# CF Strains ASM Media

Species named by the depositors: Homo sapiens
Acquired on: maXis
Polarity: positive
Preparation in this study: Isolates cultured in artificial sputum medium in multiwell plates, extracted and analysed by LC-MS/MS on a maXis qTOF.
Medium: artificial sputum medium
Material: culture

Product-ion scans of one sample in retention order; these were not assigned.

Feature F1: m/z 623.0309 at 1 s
  {623.032, 100}
  {559.019, 13}
  {558.015, 36}
  {542.008, 10}
  {541.006, 20}
  {540.004, 67}
  {477.990, 58}
  {476.997, 10}
  {475.992, 15}
  {457.992, 12}
  {456.997, 12}
  {455.986, 25}
  {415.970, 27}
  {414.981, 14}
  {413.974, 13}
  {395.974, 11}
  {393.976, 17}
  {351.956, 10}

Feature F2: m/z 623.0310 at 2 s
  {623.030, 100}
  {558.017, 22}
  {541.006, 19}
  {540.007, 51}
  {513.821, 8}
  {481.358, 9}
  {477.986, 14}
  {475.994, 16}
  {457.980, 8}
  {455.989, 9}
  {415.974, 13}
  {393.972, 20}
  {373.965, 11}
  {333.945, 13}
  {331.953, 9}
  {315.974, 8}
  {248.976, 10}
  {236.126, 8}

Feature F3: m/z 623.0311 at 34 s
  {623.032, 100}
  {558.019, 29}
  {541.007, 9}
  {540.006, 84}
  {477.987, 44}
  {475.993, 23}
  {457.986, 11}
  {455.986, 14}
  {435.985, 9}
  {416.955, 9}
  {415.969, 9}
  {413.975, 32}
  {393.972, 23}
  {351.958, 12}
  {329.958, 9}
  {291.933, 9}
  {289.944, 13}
  {274.934, 14}

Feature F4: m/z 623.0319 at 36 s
  {623.029, 100}
  {558.012, 18}
  {541.009, 6}
  {540.007, 54}
  {477.991, 15}
  {475.992, 15}
  {455.988, 11}
  {422.392, 6}
  {415.974, 12}
  {413.974, 11}
  {395.955, 7}
  {393.975, 7}
  {351.959, 13}
  {336.965, 5}
  {331.957, 8}
  {291.946, 11}
  {274.912, 7}
  {183.984, 5}

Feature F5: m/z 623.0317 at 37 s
  {623.031, 98}
  {559.015, 11}
  {558.012, 49}
  {541.008, 13}
  {540.008, 100}
  {478.090, 9}
  {477.992, 40}
  {475.987, 18}
  {455.987, 21}
  {416.969, 10}
  {413.976, 32}
  {393.973, 29}
  {391.995, 10}
  {336.953, 9}
  {331.949, 13}
  {311.949, 11}
  {290.929, 13}
  {186.966, 10}

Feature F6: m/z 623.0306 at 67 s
  {623.033, 100}
  {558.016, 19}
  {541.003, 20}
  {540.006, 74}
  {478.975, 12}
  {477.991, 50}
  {475.989, 27}
  {475.047, 14}
  {457.993, 11}
  {455.987, 12}
  {415.970, 39}
  {413.968, 13}
  {393.970, 28}
  {354.941, 10}
  {290.005, 11}
  {287.954, 16}
  {229.039, 10}
  {190.971, 10}

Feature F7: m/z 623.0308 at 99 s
  {623.033, 100}
  {558.019, 17}
  {541.010, 20}
  {540.005, 100}
  {477.986, 32}
  {475.991, 24}
  {455.984, 28}
  {415.977, 20}
  {413.978, 16}
  {375.775, 18}
  {351.956, 19}
  {333.943, 15}
  {331.950, 17}
  {319.081, 14}
  {285.950, 16}
  {182.971, 17}
  {168.001, 25}
  {99.998, 16}

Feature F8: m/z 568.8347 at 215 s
  {564.290, 9}
  {462.121, 8}
  {453.267, 8}
  {438.205, 9}
  {397.283, 10}
  {356.226, 9}
  {355.060, 9}
  {339.151, 8}
  {327.199, 9}
  {247.126, 8}
  {233.030, 9}
  {231.113, 12}
  {230.113, 100}
  {213.128, 10}
  {157.097, 8}
  {141.103, 9}
  {129.109, 9}
  {86.098, 9}

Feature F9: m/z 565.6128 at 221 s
  {539.333, 12}
  {511.059, 10}
  {473.009, 9}
  {472.853, 11}
  {449.488, 11}
  {441.315, 9}
  {399.077, 13}
  {330.166, 9}
  {329.170, 9}
  {292.948, 9}
  {231.116, 25}
  {230.114, 100}
  {226.115, 18}
  {213.085, 29}
  {171.110, 10}
  {169.129, 10}
  {143.089, 11}
  {80.952, 12}

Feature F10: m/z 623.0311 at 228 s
  {623.036, 100}
  {558.017, 40}
  {541.005, 40}
  {540.007, 91}
  {494.059, 17}
  {477.991, 71}
  {475.992, 37}
  {457.983, 26}
  {455.983, 33}
  {415.970, 22}
  {413.971, 33}
  {393.970, 28}
  {373.968, 22}
  {351.961, 26}
  {336.951, 24}
  {331.953, 17}
  {274.934, 17}
  {139.089, 17}

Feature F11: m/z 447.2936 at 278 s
  {447.293, 100}
  {417.776, 15}
  {375.136, 11}
  {371.234, 14}
  {267.082, 11}
  {264.877, 15}
  {237.892, 12}
  {234.876, 11}
  {226.956, 11}
  {225.112, 13}
  {206.977, 13}
  {190.959, 13}
  {188.956, 11}
  {183.146, 12}
  {181.051, 18}
  {136.076, 10}
  {124.075, 14}
  {110.067, 16}

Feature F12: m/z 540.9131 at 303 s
  {540.908, 45}
  {538.920, 18}
  {444.930, 25}
  {382.033, 17}
  {381.031, 100}
  {380.035, 37}
  {379.033, 94}
  {355.948, 14}
  {354.946, 81}
  {353.948, 30}
  {352.948, 78}
  {234.922, 20}
  {210.069, 60}
  {202.962, 12}
  {200.955, 21}
  {183.084, 13}
  {182.071, 15}
  {153.001, 31}

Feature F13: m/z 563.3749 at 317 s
  {563.379, 100}
  {529.646, 10}
  {453.094, 12}
  {421.502, 11}
  {387.429, 12}
  {357.206, 10}
  {357.090, 11}
  {340.900, 10}
  {333.022, 10}
  {329.068, 11}
  {314.182, 12}
  {290.188, 11}
  {274.063, 13}
  {230.733, 12}
  {224.936, 10}
  {172.990, 9}
  {143.003, 12}
  {115.046, 11}

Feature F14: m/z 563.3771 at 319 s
  {563.376, 100}
  {465.284, 12}
  {454.165, 11}
  {427.112, 12}
  {401.869, 12}
  {388.873, 11}
  {384.016, 11}
  {362.088, 12}
  {321.243, 12}
  {310.847, 16}
  {309.863, 12}
  {302.067, 10}
  {301.139, 15}
  {223.103, 14}
  {191.019, 16}
  {169.132, 14}
  {165.128, 10}
  {164.931, 11}

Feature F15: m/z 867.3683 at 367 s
  {824.560, 5}
  {629.983, 5}
  {608.908, 6}
  {468.915, 5}
  {456.161, 9}
  {455.238, 6}
  {455.166, 13}
  {454.167, 35}
  {453.551, 5}
  {453.167, 100}
  {452.421, 5}
  {437.196, 11}
  {436.816, 7}
  {416.215, 5}
  {352.939, 5}
  {348.959, 6}
  {337.228, 5}
  {249.162, 5}

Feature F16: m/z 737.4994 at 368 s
  {737.499, 100}
  {647.015, 10}
  {644.019, 16}
  {643.153, 11}
  {624.963, 11}
  {618.900, 8}
  {456.217, 9}
  {455.317, 12}
  {453.161, 13}
  {439.241, 9}
  {437.194, 23}
  {424.920, 8}
  {386.923, 9}
  {386.099, 9}
  {204.920, 10}
  {184.071, 9}
  {177.143, 9}
  {120.089, 10}

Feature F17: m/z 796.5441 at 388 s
  {796.552, 100}
  {793.495, 42}
  {723.238, 42}
  {645.363, 32}
  {499.086, 32}
  {497.325, 36}
  {490.160, 29}
  {486.361, 43}
  {455.118, 44}
  {400.193, 34}
  {374.920, 30}
  {349.326, 32}
  {348.042, 40}
  {337.275, 32}
  {175.106, 30}
  {174.809, 34}
  {101.060, 33}
  {97.882, 41}

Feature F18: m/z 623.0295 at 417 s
  {623.037, 43}
  {621.480, 15}
  {558.010, 34}
  {541.001, 17}
  {540.010, 100}
  {539.420, 14}
  {477.990, 52}
  {475.995, 19}
  {457.977, 31}
  {455.989, 14}
  {415.972, 13}
  {413.966, 19}
  {395.182, 15}
  {393.972, 29}
  {341.358, 21}
  {341.310, 14}
  {307.181, 15}
  {245.968, 14}

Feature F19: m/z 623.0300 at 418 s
  {623.031, 80}
  {559.029, 16}
  {558.018, 21}
  {540.010, 100}
  {477.988, 29}
  {475.990, 28}
  {455.983, 23}
  {449.719, 13}
  {446.260, 16}
  {415.965, 16}
  {395.959, 15}
  {393.967, 34}
  {331.956, 17}
  {315.120, 14}
  {289.946, 15}
  {228.976, 21}
  {135.986, 16}
  {105.982, 13}

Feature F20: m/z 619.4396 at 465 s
  {619.442, 38}
  {609.481, 21}
  {558.012, 62}
  {540.004, 100}
  {477.986, 40}
  {422.216, 25}
  {415.969, 25}
  {413.973, 28}
  {393.970, 30}
  {363.136, 17}
  {294.180, 20}
  {290.008, 19}
  {288.970, 18}
  {282.280, 20}
  {269.948, 17}
  {266.893, 20}
  {208.967, 18}
  {99.997, 22}

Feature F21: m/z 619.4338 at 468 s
  {619.442, 90}
  {540.005, 100}
  {477.996, 80}
  {455.985, 48}
  {393.968, 53}
  {384.363, 37}
  {333.145, 31}
  {321.237, 44}
  {314.179, 32}
  {287.951, 30}
  {264.266, 32}
  {198.011, 31}
  {184.070, 37}
  {171.964, 32}
  {164.932, 32}
  {137.989, 44}
  {126.009, 31}
  {82.056, 43}

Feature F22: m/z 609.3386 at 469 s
  {609.338, 100}
  {591.493, 6}
  {501.051, 6}
  {467.370, 10}
  {425.392, 11}
  {390.227, 9}
  {297.288, 8}
  {265.269, 9}
  {255.223, 7}
  {245.028, 8}
  {239.234, 6}
  {209.099, 8}
  {196.855, 7}
  {142.941, 6}
  {140.073, 9}
  {133.085, 7}
  {120.008, 10}
  {99.085, 8}

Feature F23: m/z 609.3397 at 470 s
  {609.338, 100}
  {607.707, 6}
  {607.413, 10}
  {550.432, 6}
  {312.859, 7}
  {264.166, 7}
  {239.200, 6}
  {198.148, 6}
  {184.068, 6}
  {183.049, 7}
  {180.044, 6}
  {173.137, 5}
  {158.018, 7}
  {152.068, 6}
  {150.065, 6}
  {149.136, 6}
  {143.096, 7}
  {99.121, 6}

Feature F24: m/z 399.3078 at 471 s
  {399.307, 100}
  {380.293, 8}
  {343.212, 7}
  {340.364, 8}
  {338.306, 7}
  {282.829, 11}
  {265.282, 13}
  {264.266, 12}
  {187.073, 14}
  {184.070, 20}
  {179.109, 11}
  {149.131, 13}
  {131.096, 14}
  {117.963, 16}
  {81.075, 5}

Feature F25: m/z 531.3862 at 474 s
  {531.387, 100}
  {525.322, 7}
  {525.131, 8}
  {512.093, 9}
  {437.357, 9}
  {363.849, 11}
  {315.805, 8}
  {293.216, 12}
  {277.026, 9}
  {265.085, 14}
  {264.270, 10}
  {216.789, 8}
  {205.168, 7}
  {205.086, 12}
  {176.134, 11}
  {175.151, 9}
  {147.959, 7}
  {95.090, 14}

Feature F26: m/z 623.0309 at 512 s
  {623.035, 98}
  {566.298, 38}
  {560.029, 35}
  {558.015, 68}
  {540.005, 100}
  {477.985, 78}
  {476.001, 46}
  {456.002, 60}
  {427.995, 34}
  {415.975, 54}
  {329.950, 38}
  {265.270, 48}
  {264.268, 68}
  {184.073, 40}
  {173.021, 31}
  {169.000, 35}
  {140.073, 34}
  {123.017, 32}

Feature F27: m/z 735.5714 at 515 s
  {645.468, 6}
  {602.303, 6}
  {592.545, 14}
  {591.522, 16}
  {480.260, 7}
  {437.310, 6}
  {381.292, 11}
  {381.269, 5}
  {380.291, 10}
  {379.281, 76}
  {231.089, 6}
  {226.040, 6}
  {186.076, 6}
  {185.075, 9}
  {184.806, 6}
  {184.074, 100}
  {138.066, 5}
  {111.126, 6}

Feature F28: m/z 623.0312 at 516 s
  {623.029, 100}
  {621.479, 26}
  {558.021, 44}
  {540.330, 32}
  {540.010, 31}
  {477.984, 65}
  {457.982, 25}
  {455.992, 37}
  {368.361, 26}
  {283.264, 30}
  {282.276, 25}
  {268.989, 25}
  {264.271, 50}
  {248.913, 35}
  {246.133, 32}
  {176.060, 26}
  {135.007, 27}
  {93.073, 31}

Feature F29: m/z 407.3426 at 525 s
  {407.341, 100}
  {389.297, 9}
  {281.174, 9}
  {272.968, 11}
  {264.268, 32}
  {225.234, 9}
  {224.159, 10}
  {217.187, 9}
  {198.879, 11}
  {185.077, 8}
  {184.885, 9}
  {184.073, 47}
  {133.108, 12}
  {114.154, 10}
  {113.054, 14}
  {111.114, 10}
  {107.082, 11}
  {68.063, 11}

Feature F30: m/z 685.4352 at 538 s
  {685.433, 100}
  {682.469, 9}
  {665.472, 14}
  {609.393, 10}
  {566.242, 10}
  {563.393, 9}
  {553.330, 10}
  {497.262, 9}
  {441.319, 9}
  {427.334, 11}
  {361.317, 9}
  {360.233, 10}
  {353.238, 10}
  {323.199, 9}
  {279.124, 10}
  {217.205, 10}
  {184.076, 17}
  {173.123, 9}
